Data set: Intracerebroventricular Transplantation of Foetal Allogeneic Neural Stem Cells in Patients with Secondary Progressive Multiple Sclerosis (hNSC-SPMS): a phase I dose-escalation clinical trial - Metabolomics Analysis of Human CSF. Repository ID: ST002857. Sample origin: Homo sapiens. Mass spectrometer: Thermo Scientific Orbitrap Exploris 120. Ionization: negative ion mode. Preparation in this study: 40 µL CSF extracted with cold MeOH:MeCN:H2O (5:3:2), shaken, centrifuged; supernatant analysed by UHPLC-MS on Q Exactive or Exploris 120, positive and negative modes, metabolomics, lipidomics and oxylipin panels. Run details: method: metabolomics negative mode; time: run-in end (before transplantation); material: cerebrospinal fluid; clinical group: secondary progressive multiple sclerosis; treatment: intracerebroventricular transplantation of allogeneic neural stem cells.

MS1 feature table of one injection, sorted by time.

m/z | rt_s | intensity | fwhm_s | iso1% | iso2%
658.955 | 42 | 1.3e5 | 2 | - | -
577.010 | 43 | 5.7e5 | 5 | - | -
398.988 | 43 | 5.1e5 | 7 | - | -
628.966 | 43 | 3.6e5 | 4 | - | -
740.979 | 43 | 2.7e5 | 5 | - | -
553.012 | 43 | 2.7e5 | 7 | - | -
484.978 | 43 | 2.1e5 | 2 | - | -
846.979 | 43 | 1.9e5 | 3 | - | -
462.116 | 43 | 1.6e5 | 3 | - | -
668.958 | 43 | 1.4e5 | 2 | - | -
164.072 | 43 | 1.3e6 | 2 | - | -
385.008 | 43 | 1.2e6 | 4 | - | -
591.025 | 43 | 1.1e6 | 7 | 15 | -
739.000 | 43 | 8.9e5 | 8 | - | -
246.075 | 43 | 7.0e5 | 2 | - | -
316.984 | 43 | 6.0e5 | 6 | - | -
778.992 | 43 | 5.6e5 | 6 | - | -
821.003 | 43 | 5.1e5 | 5 | - | -
567.027 | 43 | 4.3e5 | 4 | - | -
764.977 | 43 | 3.7e5 | 5 | - | -
382.956 | 43 | 3.3e5 | 8 | - | -
710.968 | 43 | 3.1e5 | 2 | - | -
649.030 | 43 | 2.9e5 | 2 | - | -
672.991 | 43 | 2.7e5 | 2 | - | -
822.982 | 43 | 2.4e5 | 3 | - | -
249.047 | 43 | 2.3e5 | 3 | - | -
386.943 | 43 | 2.3e5 | 7 | - | -
654.961 | 43 | 2.2e5 | 6 | - | -
615.954 | 43 | 2.2e5 | 3 | - | -
673.028 | 43 | 2.2e5 | 4 | - | -
468.946 | 43 | 2.2e5 | 7 | - | -
635.015 | 43 | 1.7e5 | 2 | - | -
375.015 | 43 | 1.5e5 | 2 | - | -
638.966 | 43 | 1.3e5 | 1 | - | -
303.005 | 43 | 1.3e6 | 4 | - | -
642.981 | 43 | 9.8e5 | 8 | 16 | -
600.971 | 43 | 9.1e5 | 7 | - | -
666.942 | 43 | 7.5e5 | 7 | - | -
668.977 | 43 | 5.5e5 | 3 | - | -
830.948 | 43 | 4.2e5 | 7 | - | -
467.011 | 43 | 4.1e5 | 5 | - | -
464.959 | 43 | 3.7e5 | 8 | - | -
615.991 | 43 | 3.5e5 | 6 | - | -
912.951 | 43 | 2.7e5 | 5 | - | -
860.995 | 43 | 2.4e5 | 6 | - | -
702.971 | 43 | 2.4e5 | 6 | - | -
167.044 | 43 | 2.4e5 | 3 | - | -
729.975 | 43 | 2.3e5 | 5 | - | -
658.976 | 43 | 2.3e5 | 4 | - | -
74.962 | 43 | 2.0e5 | 3 | - | -
754.973 | 43 | 1.7e5 | 5 | - | -
607.020 | 43 | 1.6e5 | 1 | - | -
743.973 | 43 | 1.5e5 | 3 | - | -
599.962 | 43 | 6.7e5 | 6 | - | -
550.946 | 43 | 4.9e5 | 7 | - | -
370.992 | 43 | 4.6e5 | 3 | - | -
546.963 | 43 | 3.8e5 | 8 | - | -
803.959 | 43 | 3.3e5 | 6 | - | -
870.941 | 43 | 3.0e5 | 6 | - | -
755.953 | 43 | 3.0e5 | 6 | - | -
572.975 | 43 | 2.7e5 | 4 | - | -
734.442 | 43 | 2.4e5 | 3 | - | -
397.975 | 43 | 2.3e5 | 6 | - | -
490.972 | 43 | 2.2e5 | 5 | - | -
596.937 | 43 | 2.0e5 | 4 | - | -
845.967 | 43 | 2.0e5 | 5 | - | -
152.978 | 43 | 1.9e5 | 3 | - | -
585.965 | 43 | 1.7e5 | 1 | - | -
127.038 | 43 | 1.2e5 | 1 | - | -
495.006 | 44 | 1.2e6 | 8 | 16 | -
884.957 | 44 | 6.6e5 | 6 | - | -
579.966 | 44 | 6.5e5 | 6 | - | -
652.944 | 44 | 6.2e5 | 6 | - | -
721.959 | 44 | 5.5e5 | 6 | - | -
714.952 | 44 | 5.3e5 | 6 | - | -
926.967 | 44 | 4.5e5 | 6 | - | -
709.979 | 44 | 3.5e5 | 4 | - | -
633.956 | 44 | 2.6e5 | 6 | - | -
428.977 | 44 | 2.5e5 | 7 | - | -
645.937 | 44 | 2.5e5 | 6 | - | -
635.963 | 44 | 2.5e5 | 6 | - | -
740.003 | 44 | 2.1e5 | 5 | - | -
742.933 | 44 | 1.9e5 | 2 | - | -
521.137 | 44 | 1.8e5 | 3 | - | -
443.013 | 44 | 1.3e5 | 2 | - | -
511.026 | 44 | 1.2e5 | 3 | - | -
696.989 | 44 | 1.2e6 | 7 | - | -
360.990 | 44 | 8.1e5 | 7 | - | -
411.991 | 44 | 6.7e5 | 7 | - | -
548.957 | 44 | 4.6e5 | 8 | - | -
661.970 | 44 | 4.5e5 | 6 | - | -
524.996 | 44 | 4.5e5 | 7 | - | -
130.944 | 44 | 3.8e5 | 4 | - | -
628.477 | 44 | 3.5e5 | 6 | - | -
278.986 | 44 | 3.1e5 | 7 | - | -
572.959 | 44 | 3.0e5 | 5 | - | -
567.986 | 44 | 2.7e5 | 6 | - | -
649.989 | 44 | 2.6e5 | 3 | - | -
586.955 | 44 | 2.1e5 | 7 | - | -
544.964 | 44 | 1.6e5 | 4 | - | -
